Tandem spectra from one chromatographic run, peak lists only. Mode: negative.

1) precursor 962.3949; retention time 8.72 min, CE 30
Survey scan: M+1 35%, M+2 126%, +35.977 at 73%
peak	Ion m/z	rel. int.
1	375.240	100

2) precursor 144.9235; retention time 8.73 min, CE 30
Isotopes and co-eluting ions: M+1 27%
peak	Ion m/z	rel. int.
1	100.933	100

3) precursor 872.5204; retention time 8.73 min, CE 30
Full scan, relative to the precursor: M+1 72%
peak	Ion m/z	rel. int.
1	100.933	62
2	130.944	100

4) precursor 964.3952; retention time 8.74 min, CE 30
peak	Ion m/z	rel. int.
1	254.818	100

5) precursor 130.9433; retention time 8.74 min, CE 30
peak	Ion m/z	rel. int.
1	100.935	100

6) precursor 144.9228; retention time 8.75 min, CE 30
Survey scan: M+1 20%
peak	Ion m/z	rel. int.
1	100.933	100

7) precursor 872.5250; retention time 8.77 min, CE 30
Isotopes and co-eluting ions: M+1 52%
peak	Ion m/z	rel. int.
1	100.933	85
2	130.943	100

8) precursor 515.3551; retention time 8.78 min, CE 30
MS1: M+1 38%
peak	Ion m/z	rel. int.
1	179.035	5
2	181.123	2
3	279.236	3
4	353.247	11
5	365.249	5
6	515.354	100

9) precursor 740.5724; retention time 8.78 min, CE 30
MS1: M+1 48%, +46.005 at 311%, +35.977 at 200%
peak	Ion m/z	rel. int.
1	281.247	100

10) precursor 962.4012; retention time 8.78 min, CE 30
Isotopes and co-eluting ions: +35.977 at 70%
peak	Ion m/z	rel. int.
1	110.264	100

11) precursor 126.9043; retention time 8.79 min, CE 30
peak	Ion m/z	rel. int.
1	126.906	100

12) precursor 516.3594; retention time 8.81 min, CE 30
peak	Ion m/z	rel. int.
1	158.196	6
2	354.253	18
3	516.356	100

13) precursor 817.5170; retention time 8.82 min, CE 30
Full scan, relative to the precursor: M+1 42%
peak	Ion m/z	rel. int.
1	817.514	100

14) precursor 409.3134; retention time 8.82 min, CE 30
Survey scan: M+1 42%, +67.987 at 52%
peak	Ion m/z	rel. int.
1	240.055	4
2	409.313	100

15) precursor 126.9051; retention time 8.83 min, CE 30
peak	Ion m/z	rel. int.
1	126.904	100

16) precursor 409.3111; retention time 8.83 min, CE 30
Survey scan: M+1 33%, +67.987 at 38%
peak	Ion m/z	rel. int.
1	335.241	6
2	409.313	100

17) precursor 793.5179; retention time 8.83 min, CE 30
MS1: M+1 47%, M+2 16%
peak	Ion m/z	rel. int.
1	793.516	100

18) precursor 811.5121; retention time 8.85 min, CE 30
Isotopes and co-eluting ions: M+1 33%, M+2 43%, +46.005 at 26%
peak	Ion m/z	rel. int.
1	576.894	100

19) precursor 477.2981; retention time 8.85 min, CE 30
peak	Ion m/z	rel. int.
1	309.280	100

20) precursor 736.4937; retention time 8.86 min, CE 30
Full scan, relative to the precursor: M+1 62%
peak	Ion m/z	rel. int.
1	152.996	21
2	277.218	94
3	279.232	88
4	736.497	100

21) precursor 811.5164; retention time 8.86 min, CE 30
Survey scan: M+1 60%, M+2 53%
peak	Ion m/z	rel. int.
1	609.400	100

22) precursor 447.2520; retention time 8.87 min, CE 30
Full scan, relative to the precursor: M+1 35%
peak	Ion m/z	rel. int.
1	279.235	100

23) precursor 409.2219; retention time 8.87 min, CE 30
peak	Ion m/z	rel. int.
1	295.303	9
2	335.239	100
3	353.248	18
4	409.225	19

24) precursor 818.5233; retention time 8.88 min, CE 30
peak	Ion m/z	rel. int.
1	285.249	4
2	818.520	100

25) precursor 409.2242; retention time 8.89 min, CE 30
peak	Ion m/z	rel. int.
1	335.238	100
2	353.247	23
3	393.278	9

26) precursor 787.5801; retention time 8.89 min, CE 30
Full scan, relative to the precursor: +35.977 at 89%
peak	Ion m/z	rel. int.
1	741.574	100

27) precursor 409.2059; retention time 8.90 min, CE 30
peak	Ion m/z	rel. int.
1	335.238	100
2	353.250	20

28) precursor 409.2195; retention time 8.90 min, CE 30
peak	Ion m/z	rel. int.
1	335.238	100
2	353.250	20
3	393.280	12
4	409.224	30

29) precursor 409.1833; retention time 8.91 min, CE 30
peak	Ion m/z	rel. int.
1	335.239	100
2	353.247	14
3	393.281	14

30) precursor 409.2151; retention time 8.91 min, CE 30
peak	Ion m/z	rel. int.
1	335.239	100
2	353.247	16
3	409.210	29

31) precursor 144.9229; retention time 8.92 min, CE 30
peak	Ion m/z	rel. int.
1	100.934	100

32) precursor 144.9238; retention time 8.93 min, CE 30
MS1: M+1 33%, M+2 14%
peak	Ion m/z	rel. int.
1	100.933	100

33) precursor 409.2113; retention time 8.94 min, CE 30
peak	Ion m/z	rel. int.
1	335.239	100
2	353.248	15

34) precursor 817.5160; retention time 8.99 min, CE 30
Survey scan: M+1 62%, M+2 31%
peak	Ion m/z	rel. int.
1	817.514	100

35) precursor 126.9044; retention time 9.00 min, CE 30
peak	Ion m/z	rel. int.
1	126.904	100

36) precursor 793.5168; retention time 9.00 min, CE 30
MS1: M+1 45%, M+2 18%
peak	Ion m/z	rel. int.
1	225.006	2
2	407.795	2
3	537.267	2
4	793.516	100

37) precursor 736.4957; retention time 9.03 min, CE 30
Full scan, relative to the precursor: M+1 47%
peak	Ion m/z	rel. int.
1	152.996	29
2	277.217	68
3	279.233	100
4	736.496	98

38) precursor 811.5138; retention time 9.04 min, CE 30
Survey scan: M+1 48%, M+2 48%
peak	Ion m/z	rel. int.
1	207.967	100

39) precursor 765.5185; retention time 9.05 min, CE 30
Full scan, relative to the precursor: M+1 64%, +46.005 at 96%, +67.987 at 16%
peak	Ion m/z	rel. int.
1	765.516	100

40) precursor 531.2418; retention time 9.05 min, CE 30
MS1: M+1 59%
peak	Ion m/z	rel. int.
1	531.241	100

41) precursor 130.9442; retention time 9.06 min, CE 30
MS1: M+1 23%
peak	Ion m/z	rel. int.
1	100.933	100

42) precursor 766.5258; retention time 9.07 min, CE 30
peak	Ion m/z	rel. int.
1	766.512	90
2	766.529	100

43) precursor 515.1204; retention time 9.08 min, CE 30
peak	Ion m/z	rel. int.
1	515.349	100

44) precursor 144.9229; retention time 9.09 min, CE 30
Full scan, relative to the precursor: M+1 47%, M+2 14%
peak	Ion m/z	rel. int.
1	100.934	100

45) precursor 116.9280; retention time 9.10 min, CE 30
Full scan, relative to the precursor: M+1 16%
peak	Ion m/z	rel. int.
1	100.926	100

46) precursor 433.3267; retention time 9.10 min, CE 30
peak	Ion m/z	rel. int.
1	117.035	62
2	119.041	38
3	433.324	100

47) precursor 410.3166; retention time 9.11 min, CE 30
peak	Ion m/z	rel. int.
1	336.245	7
2	410.316	100

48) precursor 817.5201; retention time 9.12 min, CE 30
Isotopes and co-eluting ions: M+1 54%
peak	Ion m/z	rel. int.
1	110.035	5
2	817.518	100

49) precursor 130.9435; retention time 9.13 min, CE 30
peak	Ion m/z	rel. int.
1	100.932	100

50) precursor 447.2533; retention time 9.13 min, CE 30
peak	Ion m/z	rel. int.
1	279.232	100

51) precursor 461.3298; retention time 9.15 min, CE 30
peak	Ion m/z	rel. int.
1	446.306	76
2	461.330	100

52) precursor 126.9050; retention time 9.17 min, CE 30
peak	Ion m/z	rel. int.
1	126.905	100

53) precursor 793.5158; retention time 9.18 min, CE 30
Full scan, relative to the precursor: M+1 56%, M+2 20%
peak	Ion m/z	rel. int.
1	793.516	100

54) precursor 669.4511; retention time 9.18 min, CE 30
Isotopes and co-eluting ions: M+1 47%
peak	Ion m/z	rel. int.
1	152.997	48
2	255.233	100
3	277.218	32
4	352.862	13

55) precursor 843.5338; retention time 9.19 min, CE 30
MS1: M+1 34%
peak	Ion m/z	rel. int.
1	461.911	6
2	780.531	9
3	797.641	31
4	843.532	100

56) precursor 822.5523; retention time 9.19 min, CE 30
peak	Ion m/z	rel. int.
1	277.218	45
2	278.220	100

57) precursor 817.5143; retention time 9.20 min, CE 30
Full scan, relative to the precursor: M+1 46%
peak	Ion m/z	rel. int.
1	817.520	100

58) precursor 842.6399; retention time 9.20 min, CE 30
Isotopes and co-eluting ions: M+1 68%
peak	Ion m/z	rel. int.
1	284.932	14
2	796.638	100

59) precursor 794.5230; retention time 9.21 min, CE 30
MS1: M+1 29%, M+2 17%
peak	Ion m/z	rel. int.
1	130.942	5
2	794.520	100

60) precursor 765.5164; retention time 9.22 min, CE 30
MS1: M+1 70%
peak	Ion m/z	rel. int.
1	255.235	27
2	277.220	13
3	765.518	100

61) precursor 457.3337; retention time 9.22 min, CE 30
peak	Ion m/z	rel. int.
1	117.034	100
2	385.318	59
3	457.332	98

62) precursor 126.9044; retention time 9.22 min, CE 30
peak	Ion m/z	rel. int.
1	126.904	100

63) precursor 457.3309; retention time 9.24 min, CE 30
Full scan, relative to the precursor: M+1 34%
peak	Ion m/z	rel. int.
1	117.035	87
2	161.023	23
3	385.314	43
4	457.332	100

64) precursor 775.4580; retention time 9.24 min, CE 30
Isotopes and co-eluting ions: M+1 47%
peak	Ion m/z	rel. int.
1	277.218	100
2	684.272	13
3	707.465	75

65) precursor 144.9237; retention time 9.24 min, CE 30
peak	Ion m/z	rel. int.
1	100.934	100

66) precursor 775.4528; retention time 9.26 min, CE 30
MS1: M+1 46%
peak	Ion m/z	rel. int.
1	277.219	100
2	279.233	81
3	300.851	8
4	707.466	68

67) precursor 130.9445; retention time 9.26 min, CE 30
peak	Ion m/z	rel. int.
1	100.933	100

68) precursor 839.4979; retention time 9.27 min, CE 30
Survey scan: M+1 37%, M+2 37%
peak	Ion m/z	rel. int.
1	839.502	100

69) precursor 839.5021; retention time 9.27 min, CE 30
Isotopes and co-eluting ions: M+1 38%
peak	Ion m/z	rel. int.
1	839.504	100

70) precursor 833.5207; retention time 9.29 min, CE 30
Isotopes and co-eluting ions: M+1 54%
peak	Ion m/z	rel. int.
1	254.707	9
2	833.522	100

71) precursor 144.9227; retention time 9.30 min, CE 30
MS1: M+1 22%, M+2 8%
peak	Ion m/z	rel. int.
1	100.933	100

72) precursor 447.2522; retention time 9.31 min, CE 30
peak	Ion m/z	rel. int.
1	279.232	100

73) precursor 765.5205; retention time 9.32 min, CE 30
peak	Ion m/z	rel. int.
1	277.216	46
2	765.521	100

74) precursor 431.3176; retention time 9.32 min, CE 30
peak	Ion m/z	rel. int.
1	117.034	100
2	431.316	33

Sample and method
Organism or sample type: Ipomoea batatas
Instrument: Shimadzu LCMS-9030
Extract: 80% methanol
Method: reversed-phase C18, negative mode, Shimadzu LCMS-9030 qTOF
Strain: Atacama
Material: leaves
Sample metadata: sample source: leaves Biological Replication; chromatography: Reversed phase; Shim pack Velox C18 (100 x 2.1 mm, 2.7 um)
Project: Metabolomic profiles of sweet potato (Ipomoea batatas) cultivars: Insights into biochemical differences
